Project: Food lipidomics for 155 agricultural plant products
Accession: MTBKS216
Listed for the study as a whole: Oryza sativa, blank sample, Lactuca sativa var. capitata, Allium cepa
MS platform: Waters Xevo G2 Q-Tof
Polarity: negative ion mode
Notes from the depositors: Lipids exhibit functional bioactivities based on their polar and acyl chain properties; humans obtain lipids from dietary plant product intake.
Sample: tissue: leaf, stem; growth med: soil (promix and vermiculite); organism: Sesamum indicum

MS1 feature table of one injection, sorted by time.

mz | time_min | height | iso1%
159.975 | 9.95 | 3.8e2 | -
693.442 | 9.95 | 2.0e2 | -
123.057 | 9.95 | 2.0e2 | -
139.007 | 9.95 | 1.6e2 | -
158.977 | 9.96 | 6.6e2 | -
199.804 | 9.96 | 2.2e2 | -
221.843 | 9.97 | 3.9e2 | -
162.895 | 9.97 | 1.8e2 | -
134.895 | 9.97 | 1.4e2 | -
261.896 | 9.97 | 1.6e2 | -
189.859 | 9.97 | 1.4e2 | -
145.047 | 9.98 | 1.9e2 | -
201.962 | 9.98 | 1.8e2 | -
695.460 | 9.98 | 1.6e2 | -
199.806 | 9.98 | 1.7e2 | -
130.040 | 9.98 | 1.6e2 | -
1001.895 | 9.99 | 7.0e2 | -
191.016 | 9.99 | 2.9e2 | -
219.844 | 9.99 | 4.3e2 | -
195.808 | 9.99 | 3.8e2 | -
320.712 | 9.99 | 2.6e2 | -
124.052 | 9.99 | 1.9e2 | -
162.840 | 9.99 | 1.5e2 | -
146.966 | 10.00 | 4.4e2 | -
223.839 | 10.00 | 1.5e2 | -
1003.908 | 10.00 | 1.3e2 | -
187.945 | 10.01 | 1.3e2 | -
109.043 | 10.01 | 4.9e2 | -
160.892 | 10.01 | 1.6e2 | -
695.473 | 10.02 | 4.5e2 | -
938.542 | 10.02 | 2.9e2 | -
181.944 | 10.02 | 2.2e2 | -
144.885 | 10.02 | 1.9e2 | -
123.054 | 10.02 | 1.7e2 | -
951.523 | 10.03 | 3.1e2 | -
144.924 | 10.03 | 2.9e2 | -
255.826 | 10.03 | 2.1e2 | -
485.275 | 10.03 | 1.8e2 | -
937.537 | 10.03 | 4.1e2 | -
671.463 | 10.04 | 4.0e2 | -
952.524 | 10.05 | 2.9e2 | -
320.716 | 10.05 | 2.6e2 | -
231.933 | 10.05 | 1.8e2 | -
134.036 | 10.05 | 1.7e2 | -
142.880 | 10.05 | 4.2e2 | -
199.800 | 10.05 | 1.8e2 | -
191.021 | 10.05 | 2.1e2 | -
101.936 | 10.05 | 2.0e2 | -
219.847 | 10.06 | 4.1e2 | -
299.200 | 10.07 | 5.1e2 | -
123.053 | 10.07 | 2.2e2 | -
257.818 | 10.07 | 1.8e2 | -
182.838 | 10.07 | 1.8e2 | -
134.895 | 10.07 | 1.4e2 | -
951.502 | 10.08 | 1.7e2 | -
669.452 | 10.08 | 2.2e2 | -
263.888 | 10.08 | 1.8e2 | -
146.967 | 10.08 | 3.8e2 | -
319.223 | 10.08 | 2.4e2 | -
187.945 | 10.08 | 2.3e2 | -
938.522 | 10.08 | 2.1e2 | -
322.718 | 10.09 | 2.8e2 | -
299.204 | 10.10 | 6.1e2 | -
255.822 | 10.10 | 2.1e2 | -
261.894 | 10.10 | 2.6e2 | -
123.057 | 10.11 | 1.6e2 | -
101.935 | 10.11 | 2.0e2 | -
320.720 | 10.12 | 3.8e2 | -
255.827 | 10.12 | 1.7e2 | -
146.965 | 10.13 | 2.8e2 | -
937.520 | 10.13 | 2.5e2 | -
139.006 | 10.14 | 2.6e2 | -
221.846 | 10.14 | 4.7e2 | -
219.844 | 10.15 | 5.0e2 | -
101.931 | 10.15 | 2.8e2 | -
197.809 | 10.15 | 5.2e2 | -
938.536 | 10.15 | 1.7e2 | -
201.807 | 10.15 | 1.4e2 | -
671.479 | 10.16 | 1.8e2 | -
195.814 | 10.16 | 2.5e2 | -
221.841 | 10.16 | 2.2e2 | -
673.495 | 10.16 | 1.8e2 | -
669.447 | 10.17 | 2.5e2 | -
144.882 | 10.17 | 4.9e2 | -
127.050 | 10.17 | 1.4e2 | -
199.807 | 10.18 | 2.6e2 | -
124.050 | 10.18 | 2.0e2 | -
101.936 | 10.18 | 2.1e2 | -
123.053 | 10.18 | 2.0e2 | -
672.474 | 10.18 | 1.8e2 | -
243.896 | 10.18 | 1.8e2 | -
109.035 | 10.19 | 3.6e2 | -
695.455 | 10.19 | 2.9e2 | -
106.042 | 10.20 | 2.2e2 | -
222.794 | 10.20 | 1.5e2 | -
156.892 | 10.20 | 1.3e2 | -
286.759 | 10.20 | 1.8e2 | -
137.030 | 10.21 | 1.4e2 | -
324.710 | 10.21 | 1.6e2 | -
137.036 | 10.21 | 1.5e2 | -
197.805 | 10.22 | 4.7e2 | -
671.457 | 10.22 | 3.4e2 | 32
939.542 | 10.22 | 2.1e2 | -
669.453 | 10.24 | 3.8e2 | -
195.810 | 10.24 | 4.7e2 | -
221.846 | 10.24 | 2.2e2 | -
695.464 | 10.25 | 2.6e2 | -
160.890 | 10.25 | 1.6e2 | -
299.201 | 10.27 | 5.7e2 | -
107.024 | 10.27 | 1.2e2 | -
219.846 | 10.27 | 4.0e2 | -
199.806 | 10.27 | 2.9e2 | -
139.005 | 10.27 | 2.1e2 | -
162.894 | 10.27 | 1.7e2 | -
322.713 | 10.28 | 2.8e2 | -
320.722 | 10.28 | 3.8e2 | -
200.859 | 10.28 | 3.7e2 | -
221.841 | 10.28 | 2.2e2 | -
124.051 | 10.28 | 2.1e2 | -
130.034 | 10.29 | 2.7e2 | -
146.879 | 10.29 | 1.3e2 | -
671.460 | 10.29 | 2.9e2 | -
245.947 | 10.29 | 2.7e2 | -
195.812 | 10.30 | 3.6e2 | -
182.861 | 10.30 | 1.8e2 | -
107.025 | 10.30 | 1.3e2 | -
191.023 | 10.31 | 3.3e2 | -
697.486 | 10.31 | 1.7e2 | -
197.008 | 10.31 | 1.4e2 | -
191.018 | 10.32 | 1.7e2 | -
123.054 | 10.32 | 3.2e2 | -
485.288 | 10.32 | 1.3e2 | -
197.810 | 10.32 | 4.6e2 | -
144.883 | 10.32 | 4.2e2 | -
121.038 | 10.32 | 2.0e2 | -
106.040 | 10.33 | 2.9e2 | -
142.882 | 10.33 | 2.6e2 | -
148.050 | 10.33 | 1.7e2 | -
169.055 | 10.33 | 1.2e2 | -
299.205 | 10.34 | 5.7e2 | -
139.007 | 10.34 | 2.0e2 | -
219.848 | 10.34 | 4.2e2 | -
322.717 | 10.34 | 4.2e2 | -
693.453 | 10.35 | 1.9e2 | -
669.451 | 10.35 | 1.7e2 | -
197.806 | 10.36 | 4.6e2 | -
938.533 | 10.36 | 4.3e2 | -
671.465 | 10.36 | 3.1e2 | -
195.810 | 10.36 | 4.4e2 | -
142.886 | 10.36 | 2.7e2 | -
123.057 | 10.36 | 2.1e2 | -
1490.055 | 10.36 | 1.2e2 | -
320.722 | 10.37 | 3.6e2 | -
937.518 | 10.37 | 3.2e2 | -
261.893 | 10.37 | 2.8e2 | -
695.459 | 10.37 | 2.2e2 | -
110.037 | 10.37 | 1.5e2 | -
257.819 | 10.38 | 2.2e2 | -
191.018 | 10.38 | 2.1e2 | -
146.965 | 10.39 | 3.5e2 | -
111.007 | 10.39 | 1.3e2 | -
243.959 | 10.39 | 3.3e2 | -
255.819 | 10.39 | 2.1e2 | -
138.022 | 10.39 | 1.2e2 | -
697.477 | 10.40 | 3.0e2 | -
137.027 | 10.40 | 2.7e2 | -
197.809 | 10.40 | 6.8e2 | -
322.712 | 10.41 | 6.0e2 | -
221.846 | 10.41 | 3.1e2 | -
243.900 | 10.41 | 3.0e2 | -
324.712 | 10.41 | 2.0e2 | -
669.442 | 10.41 | 2.0e2 | -
195.814 | 10.42 | 2.4e2 | -
344.189 | 10.42 | 2.1e2 | -
107.024 | 10.42 | 1.5e2 | -
144.885 | 10.42 | 2.4e2 | -
231.933 | 10.43 | 2.7e2 | -
125.032 | 10.44 | 2.2e2 | -
159.982 | 10.44 | 1.3e2 | -
123.053 | 10.44 | 2.0e2 | -
951.520 | 10.44 | 1.4e2 | -
257.825 | 10.44 | 1.3e2 | -
199.805 | 10.45 | 2.0e2 | -
130.040 | 10.45 | 1.5e2 | -
144.881 | 10.45 | 3.7e2 | -
319.225 | 10.45 | 1.9e2 | -
148.053 | 10.45 | 1.6e2 | -
138.020 | 10.46 | 2.4e2 | -
221.840 | 10.46 | 1.6e2 | -
322.719 | 10.47 | 2.9e2 | -
187.942 | 10.47 | 2.0e2 | -
137.036 | 10.47 | 1.7e2 | -
139.006 | 10.47 | 4.6e2 | -
197.808 | 10.47 | 3.8e2 | -
123.057 | 10.47 | 2.6e2 | -
182.835 | 10.47 | 2.3e2 | -
161.890 | 10.47 | 2.2e2 | -
159.894 | 10.47 | 1.6e2 | -
146.965 | 10.48 | 3.9e2 | -
119.946 | 10.48 | 2.5e2 | -
142.882 | 10.48 | 2.9e2 | -
322.714 | 10.49 | 2.7e2 | -
320.712 | 10.49 | 2.0e2 | -
169.882 | 10.49 | 1.4e2 | -
206.942 | 10.50 | 1.4e2 | -
695.468 | 10.51 | 2.6e2 | -
106.041 | 10.51 | 2.2e2 | -
952.511 | 10.51 | 1.2e2 | -
669.445 | 10.51 | 1.6e2 | -
937.542 | 10.52 | 4.6e2 | -
485.278 | 10.52 | 2.5e2 | -
191.018 | 10.52 | 1.7e2 | -
195.808 | 10.52 | 2.2e2 | -
204.934 | 10.52 | 1.8e2 | -
112.998 | 10.52 | 1.6e2 | -
221.842 | 10.53 | 4.1e2 | -
693.454 | 10.53 | 4.5e2 | -
322.711 | 10.53 | 3.6e2 | -
938.537 | 10.53 | 3.6e2 | -
160.892 | 10.53 | 1.5e2 | -
146.962 | 10.54 | 1.9e2 | -
101.934 | 10.54 | 1.7e2 | -
219.849 | 10.55 | 4.6e2 | -
195.813 | 10.55 | 2.7e2 | -
485.287 | 10.55 | 1.8e2 | -
255.823 | 10.55 | 1.9e2 | -
123.051 | 10.55 | 1.4e2 | -
199.805 | 10.56 | 2.1e2 | -
120.055 | 10.56 | 3.4e2 | -
324.714 | 10.56 | 1.2e2 | -
162.895 | 10.57 | 1.8e2 | -
671.464 | 10.57 | 4.2e2 | -
951.515 | 10.58 | 1.8e2 | -
322.716 | 10.59 | 3.7e2 | -
300.208 | 10.59 | 1.6e2 | -
257.825 | 10.60 | 1.9e2 | -
159.895 | 10.60 | 1.4e2 | -
199.810 | 10.61 | 1.9e2 | -
261.896 | 10.61 | 1.5e2 | -
672.466 | 10.61 | 1.2e2 | -
146.964 | 10.61 | 5.3e2 | -
671.472 | 10.61 | 2.3e2 | -
197.809 | 10.62 | 4.9e2 | -
221.844 | 10.62 | 2.6e2 | -
219.845 | 10.63 | 5.4e2 | -
101.931 | 10.63 | 2.4e2 | -
485.284 | 10.63 | 2.2e2 | -
159.973 | 10.64 | 1.8e2 | -
255.824 | 10.64 | 1.5e2 | -
199.802 | 10.64 | 1.8e2 | -
123.055 | 10.64 | 1.8e2 | -
142.042 | 10.64 | 1.2e2 | -
134.033 | 10.65 | 1.5e2 | -
109.039 | 10.65 | 6.8e2 | -
257.819 | 10.65 | 1.7e2 | -
127.051 | 10.65 | 1.5e2 | -
144.924 | 10.65 | 1.2e2 | -
300.206 | 10.66 | 2.4e2 | -
695.463 | 10.66 | 2.5e2 | -
191.019 | 10.66 | 1.9e2 | -
261.896 | 10.66 | 1.7e2 | -
106.039 | 10.66 | 2.2e2 | -
124.051 | 10.67 | 2.0e2 | -
485.269 | 10.67 | 2.0e2 | -
146.880 | 10.68 | 2.3e2 | -
159.892 | 10.68 | 1.8e2 | -
142.881 | 10.69 | 4.4e2 | -
322.716 | 10.69 | 2.7e2 | -
157.930 | 10.69 | 1.6e2 | -
299.201 | 10.69 | 6.9e2 | -
159.977 | 10.69 | 2.5e2 | -
144.881 | 10.70 | 5.4e2 | -
669.462 | 10.70 | 1.9e2 | -
344.193 | 10.70 | 1.8e2 | -
243.894 | 10.71 | 1.3e2 | -
199.804 | 10.71 | 2.1e2 | -
119.943 | 10.71 | 1.4e2 | -
124.052 | 10.72 | 2.5e2 | -
144.877 | 10.73 | 3.4e2 | -
219.847 | 10.73 | 2.6e2 | -
320.719 | 10.74 | 4.0e2 | -
257.822 | 10.74 | 1.7e2 | -
255.824 | 10.74 | 2.8e2 | -
106.044 | 10.75 | 2.6e2 | -
344.189 | 10.75 | 2.4e2 | -
696.453 | 10.76 | 1.7e2 | -
109.040 | 10.76 | 6.6e2 | -
672.479 | 10.76 | 2.6e2 | -
121.034 | 10.76 | 2.4e2 | -
937.533 | 10.76 | 2.3e2 | -
119.945 | 10.76 | 2.0e2 | -
125.033 | 10.77 | 1.3e2 | -
134.031 | 10.77 | 2.1e2 | -
195.812 | 10.78 | 3.5e2 | -
111.006 | 10.78 | 1.7e2 | -
1518.121 | 10.78 | 1.3e2 | -
255.819 | 10.79 | 1.5e2 | -
180.837 | 10.79 | 6.6e2 | -
322.718 | 10.79 | 5.5e2 | -
142.883 | 10.79 | 3.3e2 | -
221.841 | 10.79 | 1.8e2 | -
159.971 | 10.80 | 2.2e2 | -
695.476 | 10.80 | 2.0e2 | -
187.938 | 10.81 | 1.8e2 | -
952.522 | 10.81 | 1.6e2 | -
133.043 | 10.81 | 4.6e2 | -
191.017 | 10.81 | 1.8e2 | -
138.018 | 10.81 | 1.4e2 | -
146.966 | 10.82 | 4.0e2 | -
231.932 | 10.82 | 1.2e2 | -
106.040 | 10.82 | 1.7e2 | -
197.806 | 10.83 | 5.6e2 | -
139.008 | 10.84 | 1.4e2 | -
142.880 | 10.84 | 3.0e2 | -
261.889 | 10.84 | 2.0e2 | -
319.226 | 10.84 | 1.8e2 | -
159.974 | 10.84 | 1.2e2 | -
693.445 | 10.85 | 1.3e2 | -
124.052 | 10.85 | 1.4e2 | -
1518.100 | 10.86 | 1.5e2 | -
1258.170 | 10.86 | 3.5e2 | -
123.053 | 10.86 | 1.6e2 | -
938.531 | 10.86 | 3.2e2 | -
671.445 | 10.86 | 2.6e2 | -
134.033 | 10.86 | 2.2e2 | -
127.049 | 10.87 | 2.3e2 | -
187.941 | 10.88 | 3.2e2 | -
320.715 | 10.88 | 2.9e2 | -
195.809 | 10.88 | 2.6e2 | -
191.017 | 10.88 | 2.4e2 | -
1260.184 | 10.88 | 1.6e2 | -
322.712 | 10.89 | 3.1e2 | -
697.483 | 10.89 | 2.0e2 | -
672.466 | 10.89 | 1.8e2 | -
219.847 | 10.90 | 3.4e2 | -
324.701 | 10.90 | 3.0e2 | -
257.820 | 10.90 | 1.7e2 | -
693.454 | 10.90 | 1.3e2 | -
671.460 | 10.91 | 1.9e2 | -
344.184 | 10.91 | 2.2e2 | -
142.881 | 10.92 | 4.8e2 | -
322.716 | 10.92 | 3.7e2 | -
101.933 | 10.92 | 3.2e2 | -
137.032 | 10.92 | 2.6e2 | -
148.051 | 10.92 | 1.6e2 | -
1258.155 | 10.93 | 5.9e2 | -
195.812 | 10.94 | 4.1e2 | -
191.023 | 10.94 | 2.0e2 | -
160.890 | 10.94 | 1.3e2 | -
142.884 | 10.95 | 3.2e2 | -
937.546 | 10.96 | 3.5e2 | -
187.941 | 10.96 | 2.3e2 | -
221.839 | 10.97 | 1.5e2 | -
146.964 | 10.98 | 4.8e2 | -
695.461 | 10.98 | 1.6e2 | -
134.036 | 10.98 | 1.4e2 | -
245.946 | 10.99 | 1.7e2 | -
148.047 | 10.99 | 1.4e2 | -
324.714 | 11.00 | 3.2e2 | -
693.447 | 11.00 | 2.2e2 | -
322.716 | 11.00 | 3.9e2 | -
344.191 | 11.00 | 1.9e2 | -
150.069 | 11.01 | 2.1e2 | -
318.719 | 11.02 | 2.0e2 | -
243.957 | 11.02 | 1.9e2 | -
109.040 | 11.02 | 6.8e2 | -
137.029 | 11.02 | 2.5e2 | -
201.954 | 11.02 | 1.3e2 | -
174.858 | 11.03 | 3.8e2 | -
221.844 | 11.03 | 3.1e2 | -
951.498 | 11.03 | 1.5e2 | -
219.846 | 11.04 | 3.3e2 | -
197.809 | 11.05 | 2.9e2 | -
130.041 | 11.05 | 1.9e2 | -
158.890 | 11.05 | 1.9e2 | -
106.038 | 11.05 | 1.7e2 | -
137.007 | 11.05 | 1.7e2 | -
139.006 | 11.05 | 1.5e2 | -
286.758 | 11.05 | 1.3e2 | -
159.979 | 11.05 | 4.6e2 | -
157.931 | 11.05 | 1.6e2 | -
124.049 | 11.05 | 1.4e2 | -
144.882 | 11.05 | 3.6e2 | -
195.820 | 11.05 | 1.8e2 | -
123.054 | 11.06 | 1.5e2 | -
226.900 | 11.07 | 2.0e2 | -
191.020 | 11.07 | 1.5e2 | -
221.844 | 11.07 | 4.4e2 | -
148.051 | 11.07 | 2.7e2 | -
696.462 | 11.07 | 1.5e2 | -
231.934 | 11.07 | 1.3e2 | -
322.714 | 11.08 | 4.1e2 | -
142.883 | 11.08 | 3.4e2 | -
322.719 | 11.09 | 3.5e2 | -
219.840 | 11.09 | 3.5e2 | -
159.893 | 11.09 | 1.8e2 | -
150.070 | 11.10 | 1.8e2 | -
191.017 | 11.10 | 1.4e2 | -
299.196 | 11.10 | 4.5e2 | 27
148.045 | 11.10 | 1.7e2 | -
